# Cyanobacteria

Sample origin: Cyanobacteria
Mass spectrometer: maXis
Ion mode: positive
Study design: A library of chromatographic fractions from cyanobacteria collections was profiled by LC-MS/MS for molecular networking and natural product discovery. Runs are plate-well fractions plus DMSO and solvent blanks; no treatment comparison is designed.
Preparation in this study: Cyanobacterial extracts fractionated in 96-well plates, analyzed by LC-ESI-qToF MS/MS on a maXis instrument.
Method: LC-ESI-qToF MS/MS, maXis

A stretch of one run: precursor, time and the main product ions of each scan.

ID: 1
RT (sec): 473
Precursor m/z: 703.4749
# m/z (Th)	I
175.1073	5
223.1320	8
226.9505	5
234.1563	8
235.1288	16
245.1478	6
275.1609	52
276.1642	6
303.1931	5
345.2398	12
346.2485	7
363.2500	100
364.2531	26
365.2541	9
//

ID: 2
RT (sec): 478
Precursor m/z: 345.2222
# m/z (Th)	I
117.0718	86
133.0615	93
143.0876	57
192.9378	56
199.1048	59
232.2163	57
274.1653	94
283.2055	63
296.1985	63
301.2126	88
307.2315	96
329.2456	96
331.2015	57
343.2257	100
//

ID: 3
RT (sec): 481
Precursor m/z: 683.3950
# m/z (Th)	I
129.9836	6
261.1398	5
275.1643	6
282.2323	5
288.9162	5
320.2251	8
344.2245	9
345.2382	100
346.2423	23
348.2598	7
387.2542	8
412.2614	6
631.4348	6
681.4531	6
//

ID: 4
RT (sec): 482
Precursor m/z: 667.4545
# m/z (Th)	I
215.0374	5
219.0995	5
307.2216	9
345.2387	100
346.2414	37
347.2364	7
348.2821	7
351.2663	6
370.2386	8
387.2060	8
387.2479	12
388.2557	5
497.3242	5
558.8052	5
//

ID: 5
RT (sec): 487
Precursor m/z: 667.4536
# m/z (Th)	I
128.9539	9
132.9886	9
161.0540	9
235.0849	8
237.1638	8
307.2144	10
311.2293	7
337.2807	8
338.1436	8
345.2390	100
346.2420	9
351.2509	8
399.2383	7
430.9392	8
//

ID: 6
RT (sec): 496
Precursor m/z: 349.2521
# m/z (Th)	I
95.0834	29
133.1006	31
145.1063	34
187.1509	51
236.1625	31
249.1817	30
283.2238	37
285.2182	100
303.2299	88
304.2357	44
306.0555	32
331.2644	51
346.2322	31
347.2485	63
//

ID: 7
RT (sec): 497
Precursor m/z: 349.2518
# m/z (Th)	I
109.1010	39
125.0992	23
137.9881	24
147.1134	25
206.1607	30
249.1885	34
278.8969	31
285.2233	35
303.2294	50
331.2587	25
345.2419	100
346.2379	24
347.2484	84
347.3699	23
//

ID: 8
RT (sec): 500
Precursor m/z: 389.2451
# m/z (Th)	I
169.0718	21
180.1135	20
184.8868	21
209.1145	19
220.1454	47
221.1119	43
237.1406	21
249.1453	45
251.0444	22
261.1434	100
303.1956	40
303.2301	25
331.2594	38
371.2542	34
//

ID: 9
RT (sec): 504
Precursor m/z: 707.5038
# m/z (Th)	I
177.1285	7
226.9512	7
235.1335	7
263.1611	61
264.1617	11
291.1875	11
347.2579	7
363.2554	11
365.2655	100
366.2638	18
369.2383	18
370.2412	8
413.2728	6
705.5294	7
//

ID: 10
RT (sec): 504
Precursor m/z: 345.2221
# m/z (Th)	I
95.0847	40
109.1012	40
135.1194	42
155.1051	46
165.1218	39
168.1472	36
182.1149	36
189.1654	85
191.9228	41
201.1501	84
231.0906	36
289.2114	38
343.2190	100
343.2641	48
//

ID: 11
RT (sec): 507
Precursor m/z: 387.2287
# m/z (Th)	I
149.0987	67
177.1230	68
178.9839	61
217.1198	65
218.1279	93
233.1133	61
245.1154	61
249.1909	64
251.0465	100
256.0624	67
259.0479	61
307.2244	75
323.2642	71
346.2431	63
//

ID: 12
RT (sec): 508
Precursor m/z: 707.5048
# m/z (Th)	I
177.1249	7
193.1286	4
212.1356	4
222.1084	3
226.9510	6
235.1298	43
236.1320	14
320.2253	3
347.2628	3
365.2654	100
366.2672	18
367.2698	10
369.2323	4
507.8507	4
//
